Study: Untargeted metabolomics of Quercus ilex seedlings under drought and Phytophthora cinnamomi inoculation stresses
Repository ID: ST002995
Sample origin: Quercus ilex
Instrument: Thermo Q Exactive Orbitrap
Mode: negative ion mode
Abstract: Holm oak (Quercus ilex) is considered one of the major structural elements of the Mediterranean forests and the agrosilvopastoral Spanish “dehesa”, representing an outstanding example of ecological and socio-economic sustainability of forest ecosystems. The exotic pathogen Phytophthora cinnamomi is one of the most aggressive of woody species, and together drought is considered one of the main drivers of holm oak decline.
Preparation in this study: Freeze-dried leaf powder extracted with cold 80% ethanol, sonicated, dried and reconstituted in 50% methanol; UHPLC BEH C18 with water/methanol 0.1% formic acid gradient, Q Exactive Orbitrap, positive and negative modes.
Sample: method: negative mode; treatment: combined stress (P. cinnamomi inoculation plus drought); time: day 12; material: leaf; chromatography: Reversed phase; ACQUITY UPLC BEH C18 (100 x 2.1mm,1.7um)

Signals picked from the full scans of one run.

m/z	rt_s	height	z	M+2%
451.1240	239	4.0e5	-	-
647.0474	239	3.8e5	-	-
601.0545	240	2.2e6	2	-
576.1270	240	1.5e6	2	-
346.1140	240	1.2e6	1	-
419.0981	240	1.0e6	-	-
329.0876	240	5.9e5	-	-
651.5216	240	5.1e5	2	-
674.5236	240	4.7e5	2	-
689.5726	240	3.9e5	-	-
407.0650	240	9.8e5	-	-
758.0909	240	7.1e5	-	-
425.1449	240	4.5e5	-	-
1017.2105	240	4.3e5	-	-
277.0715	240	4.3e5	-	-
411.1296	240	3.6e5	-	-
100.9334	241	3.6e6	-	-
355.0667	241	1.5e6	-	-
892.6399	241	1.1e6	-	-
91.4603	241	9.4e5	-	-
890.6275	241	5.8e5	-	-
347.0302	241	4.6e5	-	-
295.0455	241	4.3e5	-	-
409.0301	242	2.3e6	1	-
891.1331	242	2.0e6	1	30
455.0360	242	1.7e6	1	-
132.9233	242	1.1e6	-	-
689.0696	242	8.1e5	1	-
179.0348	242	7.4e5	-	-
311.0528	242	7.0e5	-	-
727.1937	242	6.6e5	-	-
471.0524	242	6.2e5	-	-
693.1433	242	4.6e5	-	-
291.4713	242	4.1e5	-	-
757.1139	242	3.9e5	-	-
72.2693	243	3.3e6	-	-
869.2297	243	2.6e6	1	-
385.0327	243	2.5e6	1	-
323.0326	243	2.3e6	-	-
117.9286	243	2.0e6	-	-
165.0191	243	1.6e6	-	-
677.1265	243	1.6e6	1	-
144.9232	243	1.5e6	-	-
130.9440	243	1.5e6	-	-
123.0446	243	1.5e6	-	-
401.0542	243	1.4e6	-	-
290.0581	243	1.4e6	-	-
114.9339	243	1.1e6	-	-
388.9965	243	1.1e6	1	27
647.1379	243	1.1e6	-	-
587.1363	243	1.1e6	-	-
419.0295	243	1.1e6	1	90
291.4135	243	9.0e5	-	-
290.0886	243	8.8e5	-	-
144.7899	243	8.5e5	-	-
221.0816	243	8.3e5	-	-
149.0240	243	7.9e5	-	-
481.1341	243	7.8e5	-	-
301.1034	243	7.6e5	-	-
121.0291	243	7.6e5	-	-
203.0711	243	7.2e5	-	-
615.1278	243	7.1e5	-	-
150.0318	243	6.8e5	-	-
159.0449	243	6.4e5	-	-
205.0503	243	6.3e5	-	-
118.9267	243	6.0e5	-	-
101.9336	243	5.6e5	-	-
341.0874	243	5.5e5	-	-
164.0113	243	4.8e5	-	-
834.1111	243	4.5e5	2	-
72.5202	243	4.4e5	-	-
161.0241	243	4.3e5	-	-
601.1324	243	3.9e5	-	-
804.2137	243	3.7e5	-	-
110.9756	244	2.8e6	-	-
191.0196	244	1.9e6	1	-
283.0459	244	1.9e6	-	-
115.9205	244	1.5e6	-	-
632.0613	244	1.3e6	-	-
333.0613	244	1.0e6	-	-
369.0821	244	1.0e6	-	-
203.0560	244	8.2e5	-	-
867.2132	244	6.1e5	-	-
201.0555	244	6.0e5	-	-
277.1288	244	5.4e5	-	-
609.0523	244	5.3e5	-	-
150.0558	244	5.3e5	-	-
305.0666	244	5.2e5	-	-
351.0718	244	5.1e5	-	-
507.0072	244	4.9e5	-	-
754.0902	244	4.6e5	-	-
259.0613	244	4.4e5	-	-
575.1189	244	3.7e5	-	-
163.0397	244	2.8e6	1	-
891.6346	244	1.6e6	-	-
463.0878	244	1.6e6	-	-
119.0500	244	1.1e6	-	-
425.0463	244	1.0e6	-	-
433.9934	244	9.4e5	-	-
451.1605	244	8.9e5	-	-
625.1566	244	7.6e5	-	-
756.1061	244	6.2e5	2	-
451.1245	244	3.9e5	-	-
405.0805	245	3.0e6	1	-
204.0300	245	2.4e6	1	-
345.1188	245	1.1e6	-	-
457.0518	245	8.0e5	-	-
731.0877	245	4.9e5	2	-
437.0179	245	4.5e5	-	-
451.0856	245	4.2e5	-	-
359.0745	245	4.1e5	-	-
433.1351	245	4.0e5	-	-
495.0780	246	3.4e6	1	-
329.0876	246	2.9e6	1	-
755.0991	246	4.7e5	2	-
111.0088	246	4.6e5	-	-
523.1222	246	4.4e5	-	-
219.1236	247	2.0e6	-	-
748.1084	247	1.9e6	2	-
593.0546	247	5.1e5	-	-
373.1137	247	3.7e5	-	-
633.0731	248	3.8e6	1	-
561.1400	248	3.7e6	1	8
112.9816	248	1.9e6	-	-
612.0752	248	1.8e6	2	-
455.1559	248	1.6e6	1	11
584.1245	248	4.7e5	2	-
337.1402	248	4.6e5	-	-
659.1173	248	4.0e5	-	-
423.0932	249	1.6e6	-	-
211.0611	249	1.1e6	-	-
830.0969	249	1.1e6	2	-
389.1087	249	8.9e5	-	-
508.1005	249	8.4e5	2	-
383.1192	249	7.9e5	-	-
483.0781	249	6.4e5	1	-
527.0279	249	4.0e5	-	-
1017.2091	249	4.0e5	1	-
355.0669	249	9.9e5	1	-
721.1390	249	8.5e5	1	15
576.0834	249	7.4e5	2	-
351.1294	249	5.6e5	-	-
433.0774	249	5.2e5	-	-
427.0314	249	4.1e5	-	-
307.1032	249	3.5e5	-	-
112.9815	250	2.1e6	-	-
481.0988	250	1.9e6	1	-
593.1300	250	1.3e6	1	-
785.0840	250	1.2e6	1	-
392.0384	250	6.8e5	2	-
479.0829	250	6.1e5	-	-
652.1328	250	5.9e5	2	-
527.1402	251	3.3e6	1	-
403.0880	251	1.0e6	-	-
257.1030	251	8.2e5	-	-
625.1167	251	5.3e5	-	-
395.1345	251	4.1e5	-	-
167.0712	252	1.7e6	-	-
576.1270	252	1.6e6	2	-
138.0559	252	1.0e6	-	-
167.0348	252	9.6e5	-	-
465.1036	252	6.4e5	-	-
881.1933	252	6.3e5	1	-
135.0450	253	7.3e5	-	-
300.1087	253	6.6e5	-	-
624.0763	253	4.2e5	2	-
677.2082	253	3.6e5	-	-
591.1142	253	8.5e5	1	-
257.1506	253	7.7e5	-	-
413.1662	253	6.2e5	1	-
439.1065	253	6.2e5	-	-
597.1824	253	5.4e5	1	-
373.0925	253	4.9e5	-	-
293.0303	253	4.8e5	-	-
313.0564	253	4.6e5	-	-
389.1452	253	4.1e5	-	-
435.1506	253	3.5e5	-	-
287.0560	254	2.4e6	1	-
303.0509	254	1.4e6	1	-
675.1115	254	1.1e6	1	-
241.1081	254	9.4e5	-	-
285.0403	254	7.9e5	-	-
421.1131	254	7.9e5	1	-
801.0791	254	5.7e5	-	-
447.1144	254	5.3e5	-	-
417.1400	254	4.8e5	-	-
645.1230	254	4.2e5	-	-
400.0357	254	4.2e5	-	-
173.0818	254	3.9e5	-	-
650.0734	254	3.8e5	2	-
181.0869	255	1.5e6	-	-
588.0648	255	1.2e6	2	-
329.0876	255	8.5e5	-	-
499.0860	255	8.4e5	-	-
469.0964	255	7.9e5	1	-
178.0509	255	5.9e5	-	-
316.1876	255	4.8e5	-	-
347.0771	255	4.2e5	-	-
575.1190	255	4.0e5	-	-
686.1512	255	3.9e5	-	-
